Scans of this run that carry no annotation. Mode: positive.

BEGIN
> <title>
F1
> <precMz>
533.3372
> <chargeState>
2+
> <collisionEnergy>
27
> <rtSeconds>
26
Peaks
89.0592[100]
102.0667[24]
133.0851[94]
173.4991[84]
177.1107[38]
199.1235[19]
220.0809[18]
396.8181[34]
601.3413[19]
902.8692[19]
END

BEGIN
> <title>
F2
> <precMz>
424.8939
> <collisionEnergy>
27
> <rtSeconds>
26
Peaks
90.9762[43]
109.0465[4]
151.9862[4]
193.7781[4]
208.9433[5]
220.9329[100]
244.8884[5]
271.0019[4]
288.9198[23]
347.1032[4]
END

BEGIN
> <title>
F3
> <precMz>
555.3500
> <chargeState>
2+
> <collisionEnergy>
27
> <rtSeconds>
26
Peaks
89.0592[90]
124.0796[31]
133.0853[100]
148.8362[41]
148.8451[58]
148.8555[35]
173.4972[63]
173.5051[39]
177.1108[83]
221.1370[44]
END

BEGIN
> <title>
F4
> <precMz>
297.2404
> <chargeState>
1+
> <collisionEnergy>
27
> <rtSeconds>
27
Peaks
81.0693[67]
93.0691[45]
95.0849[100]
107.0848[45]
109.1007[50]
121.1004[55]
140.9267[39]
147.1158[45]
261.2201[37]
279.2297[48]
END

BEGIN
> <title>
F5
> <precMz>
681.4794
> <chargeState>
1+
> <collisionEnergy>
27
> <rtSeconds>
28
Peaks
388.4648[12]
458.0136[12]
495.2634[34]
496.2670[77]
551.3268[24]
552.3283[100]
563.4182[12]
608.3904[83]
631.1723[12]
664.4573[32]
END

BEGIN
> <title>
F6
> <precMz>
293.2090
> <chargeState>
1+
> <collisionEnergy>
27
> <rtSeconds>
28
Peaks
101.0591[14]
149.0228[9]
154.0969[4]
159.9272[4]
164.9191[7]
293.2091[100]
END

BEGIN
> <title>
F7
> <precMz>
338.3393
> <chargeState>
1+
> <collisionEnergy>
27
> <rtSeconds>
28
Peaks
83.0849[72]
97.1005[100]
121.1002[61]
135.1160[53]
144.0914[52]
149.1315[76]
179.9629[59]
212.7838[59]
301.1756[52]
338.3395[84]
END

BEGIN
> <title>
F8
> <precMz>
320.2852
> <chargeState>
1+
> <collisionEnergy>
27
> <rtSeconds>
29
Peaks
85.1008[48]
101.0593[100]
103.0748[75]
148.8246[31]
148.8344[69]
148.8448[94]
148.8548[56]
148.8639[49]
239.8520[29]
END

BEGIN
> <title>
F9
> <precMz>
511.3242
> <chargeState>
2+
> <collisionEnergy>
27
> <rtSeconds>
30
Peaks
80.0539[15]
87.0681[14]
89.0593[61]
133.0851[100]
173.5023[46]
177.1106[35]
199.1237[14]
215.6435[16]
517.5812[14]
761.3963[14]
END

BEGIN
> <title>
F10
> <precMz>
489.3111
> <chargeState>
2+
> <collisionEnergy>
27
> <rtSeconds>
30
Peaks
89.0591[91]
133.0851[100]
155.0981[20]
158.9629[37]
173.4950[27]
173.5043[54]
177.1105[49]
199.1233[19]
216.9209[79]
226.9495[66]
END

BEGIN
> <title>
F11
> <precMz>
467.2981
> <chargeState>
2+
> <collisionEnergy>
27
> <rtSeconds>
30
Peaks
89.0592[100]
93.8077[15]
124.0798[15]
133.0850[98]
133.7964[15]
173.4963[47]
173.5052[23]
177.1110[35]
221.1368[15]
303.1231[15]
END

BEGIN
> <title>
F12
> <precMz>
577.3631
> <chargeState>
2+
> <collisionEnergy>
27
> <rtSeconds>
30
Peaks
89.0591[54]
110.2412[21]
133.0849[62]
173.5018[100]
177.1105[42]
221.1363[26]
289.0205[20]
714.6007[28]
715.9476[22]
926.2546[23]
END

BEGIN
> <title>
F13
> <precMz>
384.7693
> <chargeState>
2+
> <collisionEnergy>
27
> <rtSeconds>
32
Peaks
102.0908[100]
123.1161[21]
184.1684[7]
193.1370[5]
202.1058[13]
234.1758[14]
284.1833[12]
334.7258[15]
384.7692[65]
585.3704[51]
END

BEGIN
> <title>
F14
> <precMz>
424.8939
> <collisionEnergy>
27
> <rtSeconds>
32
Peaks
90.9759[42]
94.0075[19]
102.0907[26]
105.8812[18]
144.0330[17]
186.0291[23]
220.9333[100]
226.2051[18]
288.9199[34]
355.0975[19]
END

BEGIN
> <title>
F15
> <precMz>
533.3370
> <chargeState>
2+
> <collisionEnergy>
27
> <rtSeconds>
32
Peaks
77.0679[14]
82.3872[14]
87.0435[15]
89.0592[75]
133.0849[84]
173.4969[100]
173.5060[31]
177.1108[51]
196.6628[16]
383.3554[15]
END

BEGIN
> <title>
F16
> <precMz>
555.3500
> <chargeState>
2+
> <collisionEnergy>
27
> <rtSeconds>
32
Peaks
89.0591[34]
133.0850[49]
173.4974[100]
173.5067[27]
308.2953[12]
361.0053[12]
368.4930[12]
379.1187[18]
720.8336[13]
1038.2504[12]
END

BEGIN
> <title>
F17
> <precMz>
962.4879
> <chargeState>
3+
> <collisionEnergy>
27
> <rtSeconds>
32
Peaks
83.7740[37]
83.7768[35]
85.1752[35]
173.4967[100]
199.4902[36]
538.2655[35]
841.1863[36]
1191.8793[42]
1311.8933[39]
1696.7847[45]
END

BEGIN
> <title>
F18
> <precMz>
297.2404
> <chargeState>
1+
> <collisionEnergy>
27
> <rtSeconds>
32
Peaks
81.0694[56]
95.0849[80]
110.0706[48]
122.0705[65]
124.0862[59]
134.0803[48]
139.0967[66]
146.0802[93]
167.0915[100]
183.1367[64]
END

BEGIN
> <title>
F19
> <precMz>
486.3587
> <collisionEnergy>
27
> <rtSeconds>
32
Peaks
102.0908[28]
103.0938[5]
148.8364[3]
148.8468[3]
184.1683[10]
185.1714[8]
302.1936[5]
303.1975[8]
386.2697[3]
486.3584[100]
END

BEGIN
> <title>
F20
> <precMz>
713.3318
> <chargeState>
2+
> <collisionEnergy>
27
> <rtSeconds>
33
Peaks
100.5303[8]
173.5006[100]
180.2525[9]
331.1582[12]
376.6805[8]
404.5519[8]
404.6001[8]
404.7598[9]
404.8099[9]
744.1660[8]
END

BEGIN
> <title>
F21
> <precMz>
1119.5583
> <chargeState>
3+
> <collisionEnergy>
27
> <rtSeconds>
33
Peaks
135.6281[9]
173.4995[100]
250.4308[8]
312.8146[8]
405.2255[9]
405.2608[10]
405.2901[12]
737.6465[9]
1181.3171[11]
1605.9207[10]
END

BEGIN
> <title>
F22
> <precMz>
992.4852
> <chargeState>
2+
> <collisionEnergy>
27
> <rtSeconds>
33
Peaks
173.4976[100]
319.6852[38]
408.6749[48]
478.0269[37]
600.8607[39]
792.9280[37]
1225.8621[44]
1338.6876[41]
1696.7106[51]
1731.3987[39]
END

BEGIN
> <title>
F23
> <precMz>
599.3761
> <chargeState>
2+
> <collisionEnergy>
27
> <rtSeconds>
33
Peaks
89.0591[35]
133.0850[60]
148.8328[34]
148.8435[53]
148.8546[31]
173.4982[70]
187.1064[100]
286.1374[40]
443.5032[30]
977.5818[29]
END

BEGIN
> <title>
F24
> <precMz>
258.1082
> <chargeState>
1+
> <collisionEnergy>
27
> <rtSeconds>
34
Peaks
86.0960[8]
104.1065[100]
124.9991[14]
184.0721[12]
258.1083[4]
END

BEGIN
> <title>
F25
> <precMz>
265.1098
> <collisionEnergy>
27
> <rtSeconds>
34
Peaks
81.0443[3]
122.0706[100]
144.0468[26]
167.0918[1]
END

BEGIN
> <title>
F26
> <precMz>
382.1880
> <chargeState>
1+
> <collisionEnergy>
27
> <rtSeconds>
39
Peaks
118.0855[69]
122.0705[100]
144.0468[30]
265.1098[17]
END

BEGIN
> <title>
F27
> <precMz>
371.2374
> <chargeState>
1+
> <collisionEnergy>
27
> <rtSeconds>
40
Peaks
116.0696[1]
118.0855[58]
128.0697[1]
194.1272[2]
195.1113[7]
237.1329[2]
254.1592[100]
371.2361[2]
END

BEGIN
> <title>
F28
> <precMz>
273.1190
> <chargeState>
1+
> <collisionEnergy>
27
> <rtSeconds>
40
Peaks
118.0854[1]
130.0621[1]
156.0410[100]
156.1483[2]
END

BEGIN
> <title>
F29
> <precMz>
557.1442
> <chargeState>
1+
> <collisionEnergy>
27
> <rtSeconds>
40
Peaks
116.0697[24]
118.0853[43]
130.0488[32]
147.0753[46]
156.0408[52]
213.1212[23]
222.9861[61]
241.9957[23]
406.4049[25]
557.1454[100]
END

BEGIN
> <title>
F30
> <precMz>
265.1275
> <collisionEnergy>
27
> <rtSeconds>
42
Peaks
81.0443[3]
122.0705[100]
139.0970[1]
144.0468[26]
167.0916[3]
END

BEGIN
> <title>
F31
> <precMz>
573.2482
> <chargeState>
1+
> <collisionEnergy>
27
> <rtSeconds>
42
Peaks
86.0958[4]
118.0854[3]
156.0410[4]
200.9095[3]
222.0275[6]
358.7387[3]
407.3020[3]
407.3995[3]
476.1959[8]
573.2471[100]
END

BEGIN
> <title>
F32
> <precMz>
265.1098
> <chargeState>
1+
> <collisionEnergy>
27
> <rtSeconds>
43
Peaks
81.0443[3]
122.0705[100]
139.0970[1]
144.0468[27]
167.0917[4]
END

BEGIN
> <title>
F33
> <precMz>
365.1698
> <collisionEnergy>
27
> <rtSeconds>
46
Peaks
84.0802[56]
95.0849[31]
118.0855[25]
136.0605[38]
139.1113[24]
147.1157[34]
215.1374[39]
222.1222[33]
347.1800[26]
365.1690[100]
END

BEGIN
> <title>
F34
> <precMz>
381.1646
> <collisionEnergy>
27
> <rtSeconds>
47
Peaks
84.0802[17]
93.0689[14]
123.0793[17]
144.0795[21]
249.1412[16]
253.1581[15]
281.1048[35]
293.2095[17]
310.1332[15]
381.1636[100]
END

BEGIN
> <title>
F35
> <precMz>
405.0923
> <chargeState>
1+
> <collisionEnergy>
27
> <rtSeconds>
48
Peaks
84.0800[2]
86.0958[5]
104.1064[37]
118.0855[2]
123.1161[2]
130.0488[2]
162.9546[25]
222.0276[100]
288.2017[2]
332.1100[3]
END

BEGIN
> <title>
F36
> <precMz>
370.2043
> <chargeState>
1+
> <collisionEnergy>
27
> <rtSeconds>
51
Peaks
95.0848[17]
116.0697[29]
128.0693[18]
167.0915[26]
168.0945[23]
198.1472[46]
334.2351[40]
352.2473[22]
352.3186[40]
370.2018[100]
END

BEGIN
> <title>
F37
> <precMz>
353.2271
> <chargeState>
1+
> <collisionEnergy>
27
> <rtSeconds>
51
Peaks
195.0981[1]
335.2170[2]
353.2271[100]
END

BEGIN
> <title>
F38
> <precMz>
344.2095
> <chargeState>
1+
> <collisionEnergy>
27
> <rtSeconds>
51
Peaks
81.0695[1]
93.0694[1]
95.0850[1]
97.0643[1]
99.0799[1]
119.0847[1]
121.1003[1]
273.1832[1]
291.1933[2]
344.2094[100]
END

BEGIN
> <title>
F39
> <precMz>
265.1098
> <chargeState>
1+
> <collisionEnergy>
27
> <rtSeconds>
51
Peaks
81.0443[3]
81.0695[2]
93.0695[1]
95.0850[3]
107.0851[1]
109.1007[2]
122.0705[100]
131.0850[1]
144.0468[26]
167.0922[2]
END

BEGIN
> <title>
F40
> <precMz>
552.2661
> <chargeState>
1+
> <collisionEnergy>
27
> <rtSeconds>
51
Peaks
86.0960[2]
104.1064[7]
162.9545[14]
184.0720[48]
206.0537[4]
222.0275[100]
534.3145[2]
END

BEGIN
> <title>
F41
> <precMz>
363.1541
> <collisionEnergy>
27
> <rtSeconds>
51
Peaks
81.0693[1]
118.0855[15]
204.1731[2]
262.1782[1]
276.1937[2]
292.2251[4]
294.2404[3]
327.1958[1]
346.2713[100]
363.1540[4]
END

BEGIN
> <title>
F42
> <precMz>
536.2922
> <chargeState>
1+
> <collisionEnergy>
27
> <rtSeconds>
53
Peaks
86.0960[1]
146.9807[17]
184.0720[10]
206.0537[100]
END

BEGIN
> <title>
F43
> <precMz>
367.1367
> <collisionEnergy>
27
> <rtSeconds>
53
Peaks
86.0958[2]
99.0797[1]
104.1063[36]
184.0720[100]
198.0875[2]
275.1987[2]
332.2921[3]
349.1964[3]
350.3034[1]
367.1373[1]
END

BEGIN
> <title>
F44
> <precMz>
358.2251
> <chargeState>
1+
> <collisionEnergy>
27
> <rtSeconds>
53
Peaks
156.1372[1]
172.1320[1]
184.0718[1]
193.1210[1]
210.1473[1]
211.1314[2]
228.1577[1]
283.1884[1]
293.2093[1]
358.2251[100]
END

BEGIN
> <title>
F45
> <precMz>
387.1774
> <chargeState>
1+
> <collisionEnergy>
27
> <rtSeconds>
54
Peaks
105.0694[100]
119.0484[2]
121.0641[5]
END

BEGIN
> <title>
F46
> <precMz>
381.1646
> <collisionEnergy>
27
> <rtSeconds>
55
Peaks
84.0803[43]
109.1003[31]
111.0798[32]
130.0490[67]
133.0999[41]
149.0948[83]
289.1782[42]
345.2023[32]
363.2130[54]
381.1649[100]
END

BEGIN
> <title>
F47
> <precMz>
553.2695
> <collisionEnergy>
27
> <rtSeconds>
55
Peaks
86.0960[3]
104.1064[7]
162.9546[17]
184.0720[43]
185.0755[9]
206.0537[5]
222.0276[100]
222.9865[2]
223.0312[27]
535.3180[3]
END

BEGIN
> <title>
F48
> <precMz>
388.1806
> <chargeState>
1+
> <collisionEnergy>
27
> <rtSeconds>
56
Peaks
105.0693[100]
106.0726[54]
119.0484[2]
120.0518[1]
121.0640[5]
122.0674[3]
END

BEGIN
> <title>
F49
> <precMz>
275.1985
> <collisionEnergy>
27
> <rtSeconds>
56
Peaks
91.0538[23]
95.0850[21]
105.0693[48]
119.0847[37]
131.0846[27]
133.1003[56]
145.1003[33]
147.1159[63]
159.1160[22]
275.1985[100]
END

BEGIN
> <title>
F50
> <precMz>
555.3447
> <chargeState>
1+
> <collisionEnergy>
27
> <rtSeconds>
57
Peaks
89.0591[3]
104.1064[15]
105.1096[3]
169.0749[15]
184.0721[100]
185.0757[23]
222.0278[13]
223.0310[3]
537.3331[6]
555.3450[11]
END

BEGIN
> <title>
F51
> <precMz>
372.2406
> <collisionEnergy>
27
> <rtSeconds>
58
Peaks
200.1995[1]
276.2304[1]
294.2408[2]
354.3316[1]
372.2407[100]
END

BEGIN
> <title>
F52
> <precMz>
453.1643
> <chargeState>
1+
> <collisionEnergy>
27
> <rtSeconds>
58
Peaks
84.0799[1]
98.0508[1]
99.0798[1]
132.1676[1]
140.1576[1]
204.0714[1]
392.3505[1]
407.1489[1]
435.3305[1]
453.1640[100]
END

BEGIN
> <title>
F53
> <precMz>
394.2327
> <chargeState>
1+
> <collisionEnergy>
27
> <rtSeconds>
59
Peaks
84.0801[2]
216.0125[1]
293.2085[6]
303.1867[1]
335.2167[3]
353.2277[1]
376.2560[2]
377.2599[100]
394.2305[18]
END

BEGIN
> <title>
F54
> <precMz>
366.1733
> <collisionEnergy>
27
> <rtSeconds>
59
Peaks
128.0699[71]
148.8280[67]
148.8392[93]
148.8466[100]
148.8586[99]
148.8675[71]
285.1825[59]
348.2505[64]
351.2951[54]
366.1725[97]
END

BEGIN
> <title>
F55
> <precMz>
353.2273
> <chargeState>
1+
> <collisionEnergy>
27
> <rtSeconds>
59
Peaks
335.2170[7]
353.2273[100]
END

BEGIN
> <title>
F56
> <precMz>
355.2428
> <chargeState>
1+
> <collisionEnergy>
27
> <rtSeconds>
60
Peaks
119.0484[1]
319.2438[1]
337.2242[1]
337.2537[2]
355.2431[100]
END

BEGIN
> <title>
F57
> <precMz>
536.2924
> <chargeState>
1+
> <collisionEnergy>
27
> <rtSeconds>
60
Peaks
86.0960[2]
104.1064[7]
146.9809[8]
184.0721[100]
206.0539[42]
500.3105[2]
518.3206[6]
END

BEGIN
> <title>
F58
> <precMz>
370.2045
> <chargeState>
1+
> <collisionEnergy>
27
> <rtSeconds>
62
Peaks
81.0692[1]
88.0751[1]
95.0848[2]
105.0690[2]
106.0722[1]
106.0854[1]
118.0854[2]
334.3080[4]
352.3183[100]
370.2032[3]
END

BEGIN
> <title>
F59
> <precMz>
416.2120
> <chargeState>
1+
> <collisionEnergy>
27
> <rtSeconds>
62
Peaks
119.0850[100]
120.0882[59]
133.0641[1]
135.0797[4]
136.0830[3]
END

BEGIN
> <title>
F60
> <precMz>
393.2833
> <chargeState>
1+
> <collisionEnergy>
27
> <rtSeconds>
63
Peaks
376.2568[100]
END

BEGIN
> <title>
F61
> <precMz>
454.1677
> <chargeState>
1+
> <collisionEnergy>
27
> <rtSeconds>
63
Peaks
148.8457[1]
454.1675[100]
END

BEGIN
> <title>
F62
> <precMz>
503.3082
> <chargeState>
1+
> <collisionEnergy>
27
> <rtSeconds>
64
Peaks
89.1069[100]
END

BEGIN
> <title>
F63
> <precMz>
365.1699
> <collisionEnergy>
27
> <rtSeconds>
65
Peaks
117.9257[40]
148.8290[68]
148.8391[90]
148.8494[92]
148.8603[71]
148.8695[45]
219.1359[61]
220.7732[40]
348.2869[100]
365.1691[59]
END

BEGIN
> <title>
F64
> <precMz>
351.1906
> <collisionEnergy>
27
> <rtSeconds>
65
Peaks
99.0797[69]
147.1160[50]
167.1060[63]
177.0896[51]
193.1206[49]
195.0975[98]
225.1078[100]
243.2093[51]
287.1985[78]
333.2016[99]
END

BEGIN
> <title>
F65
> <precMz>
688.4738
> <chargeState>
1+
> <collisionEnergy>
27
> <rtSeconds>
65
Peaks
274.2722[100]
END

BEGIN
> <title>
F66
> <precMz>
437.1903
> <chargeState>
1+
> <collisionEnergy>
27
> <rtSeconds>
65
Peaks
303.1183[1]
437.1903[100]
END

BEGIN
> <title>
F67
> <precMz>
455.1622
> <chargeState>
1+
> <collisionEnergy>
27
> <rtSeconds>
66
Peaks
80.0176[1]
200.0387[1]
354.8770[1]
405.1566[1]
405.1881[1]
455.1650[100]
END

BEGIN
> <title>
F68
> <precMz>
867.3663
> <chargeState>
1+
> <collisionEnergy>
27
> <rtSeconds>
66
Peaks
453.1643[100]
END

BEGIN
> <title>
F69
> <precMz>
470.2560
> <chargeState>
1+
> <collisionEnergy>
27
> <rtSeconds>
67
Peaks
470.1764[1]
470.2559[100]
470.3345[1]
END

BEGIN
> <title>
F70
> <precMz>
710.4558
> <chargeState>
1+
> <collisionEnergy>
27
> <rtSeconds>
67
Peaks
437.1903[100]
END

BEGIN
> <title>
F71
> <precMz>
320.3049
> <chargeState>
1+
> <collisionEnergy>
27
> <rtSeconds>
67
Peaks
88.0752[3]
89.0786[1]
101.0591[1]
102.0909[2]
103.0940[1]
256.2617[9]
257.2652[9]
258.2683[38]
302.2940[5]
320.3042[100]
END

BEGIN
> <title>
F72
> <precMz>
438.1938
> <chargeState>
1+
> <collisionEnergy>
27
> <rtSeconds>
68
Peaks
184.0720[1]
304.1216[1]
438.1938[100]
END

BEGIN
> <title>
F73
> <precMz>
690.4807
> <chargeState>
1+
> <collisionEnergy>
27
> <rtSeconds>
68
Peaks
274.2722[98]
275.2755[100]
276.2786[35]
END

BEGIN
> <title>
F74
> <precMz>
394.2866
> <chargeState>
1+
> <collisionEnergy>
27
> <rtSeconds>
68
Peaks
293.2089[1]
376.2574[2]
377.2601[100]
394.2921[1]
END

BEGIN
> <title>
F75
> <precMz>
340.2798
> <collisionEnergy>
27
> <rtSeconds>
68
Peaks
121.1003[1]
148.8344[1]
148.8454[1]
322.2717[2]
340.2799[100]
END

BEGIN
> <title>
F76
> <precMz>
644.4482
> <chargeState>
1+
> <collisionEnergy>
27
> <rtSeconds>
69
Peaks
230.2463[100]
END

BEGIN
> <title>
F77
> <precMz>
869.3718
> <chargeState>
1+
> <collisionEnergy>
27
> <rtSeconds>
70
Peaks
187.9106[2]
377.9045[2]
453.1643[42]
454.1678[66]
455.1649[100]
455.2108[3]
530.2924[2]
540.9457[2]
570.9632[2]
858.8912[2]
END

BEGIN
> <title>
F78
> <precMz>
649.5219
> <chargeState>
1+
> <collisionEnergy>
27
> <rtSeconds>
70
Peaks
91.0806[1]
97.9680[1]
274.2722[100]
372.4294[1]
405.9730[2]
END

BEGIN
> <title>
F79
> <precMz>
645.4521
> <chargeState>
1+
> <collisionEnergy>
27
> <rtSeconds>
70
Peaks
230.2463[100]
231.2497[56]
END

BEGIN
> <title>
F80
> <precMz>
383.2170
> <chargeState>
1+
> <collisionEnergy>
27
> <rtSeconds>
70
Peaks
110.0794[20]
118.9749[21]
168.9628[100]
228.0355[83]
383.2148[47]
END

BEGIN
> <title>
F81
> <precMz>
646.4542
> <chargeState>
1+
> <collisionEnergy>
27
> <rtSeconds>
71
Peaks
230.2462[100]
231.2497[91]
232.2530[24]
282.9761[1]
407.0660[1]
END

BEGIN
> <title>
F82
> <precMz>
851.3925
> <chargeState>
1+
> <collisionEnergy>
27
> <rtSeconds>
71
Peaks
437.1906[100]
END

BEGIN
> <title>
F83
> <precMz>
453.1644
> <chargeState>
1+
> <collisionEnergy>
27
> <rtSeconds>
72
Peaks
453.0897[1]
453.1641[100]
453.2385[1]
END

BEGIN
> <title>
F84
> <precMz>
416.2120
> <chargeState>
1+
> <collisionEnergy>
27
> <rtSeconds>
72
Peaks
119.0850[100]
120.0882[58]
133.0641[1]
135.0797[4]
136.0830[2]
END

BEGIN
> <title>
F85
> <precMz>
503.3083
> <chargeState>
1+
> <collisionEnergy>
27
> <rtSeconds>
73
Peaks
89.1069[100]
END

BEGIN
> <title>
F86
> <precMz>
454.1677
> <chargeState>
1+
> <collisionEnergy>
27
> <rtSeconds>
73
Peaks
173.5033[2]
184.0715[1]
454.1675[100]
END

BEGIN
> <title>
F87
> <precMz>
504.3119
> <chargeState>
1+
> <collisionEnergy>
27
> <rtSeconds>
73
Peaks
89.1069[100]
90.1037[3]
90.1102[16]
119.0849[5]
END

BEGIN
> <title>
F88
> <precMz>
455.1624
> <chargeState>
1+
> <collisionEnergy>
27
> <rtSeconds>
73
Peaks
142.9467[3]
335.2178[5]
408.9359[1]
410.2145[1]
455.1651[100]
END

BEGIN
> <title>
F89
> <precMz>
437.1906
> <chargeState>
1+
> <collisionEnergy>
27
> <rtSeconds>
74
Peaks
303.1183[3]
437.1904[100]
END

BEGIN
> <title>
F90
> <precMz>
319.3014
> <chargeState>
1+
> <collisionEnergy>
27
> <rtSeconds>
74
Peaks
85.1008[1]
88.0752[3]
89.0786[1]
102.0908[2]
103.0748[2]
103.0942[1]
256.2618[7]
257.2651[49]
301.2910[5]
319.3014[100]
END

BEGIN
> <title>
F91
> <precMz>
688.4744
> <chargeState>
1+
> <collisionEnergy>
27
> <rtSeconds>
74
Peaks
133.0849[1]
272.2563[1]
274.2720[100]
END

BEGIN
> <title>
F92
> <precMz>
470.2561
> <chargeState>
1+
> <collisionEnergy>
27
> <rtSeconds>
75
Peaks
470.2558[100]
470.3334[1]
END

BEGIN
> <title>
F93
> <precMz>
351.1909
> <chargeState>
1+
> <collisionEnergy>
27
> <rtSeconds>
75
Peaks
84.0801[50]
119.0846[49]
141.8963[44]
175.1094[43]
208.9902[42]
225.1062[45]
277.2145[55]
333.2021[89]
334.3079[46]
351.1889[100]
END

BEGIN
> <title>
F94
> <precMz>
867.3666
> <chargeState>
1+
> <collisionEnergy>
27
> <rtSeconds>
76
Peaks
214.7802[1]
453.1642[100]
591.9279[1]
END

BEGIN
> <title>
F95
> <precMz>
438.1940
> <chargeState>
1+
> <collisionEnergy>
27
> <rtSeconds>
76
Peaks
89.0589[1]
303.1182[1]
304.1218[3]
438.1938[100]
END

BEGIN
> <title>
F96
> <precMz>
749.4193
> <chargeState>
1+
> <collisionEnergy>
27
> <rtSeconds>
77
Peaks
206.0543[1]
335.2169[26]
408.6779[1]
437.1624[2]
437.1902[100]
END

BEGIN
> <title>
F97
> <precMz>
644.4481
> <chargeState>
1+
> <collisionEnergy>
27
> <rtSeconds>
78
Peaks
89.0590[2]
133.0848[2]
230.2461[100]
END

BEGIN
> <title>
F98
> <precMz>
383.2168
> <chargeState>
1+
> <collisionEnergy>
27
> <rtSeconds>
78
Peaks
109.1007[26]
142.8123[25]
156.9997[25]
163.9540[27]
168.9628[57]
202.2571[32]
203.0206[33]
227.1794[30]
360.7273[28]
383.2173[100]
END

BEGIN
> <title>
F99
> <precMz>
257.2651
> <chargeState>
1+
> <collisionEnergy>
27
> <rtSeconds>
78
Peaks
88.0752[4]
89.0786[1]
213.2389[1]
257.2650[100]
END

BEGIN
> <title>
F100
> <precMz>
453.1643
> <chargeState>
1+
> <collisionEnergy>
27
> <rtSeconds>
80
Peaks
173.5015[2]
304.6795[1]
453.1640[100]
END

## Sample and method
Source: Helicoverpa armigera
Mass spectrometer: Thermo Fusion Tribrid Orbitrap
Study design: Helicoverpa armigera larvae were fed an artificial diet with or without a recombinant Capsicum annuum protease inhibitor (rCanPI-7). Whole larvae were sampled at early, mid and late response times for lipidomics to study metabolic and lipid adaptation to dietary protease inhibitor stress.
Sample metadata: material: whole larvae; method: positive mode; medium: artificial diet; treatment: artificial diet (control); time: late response (48 h)
Study: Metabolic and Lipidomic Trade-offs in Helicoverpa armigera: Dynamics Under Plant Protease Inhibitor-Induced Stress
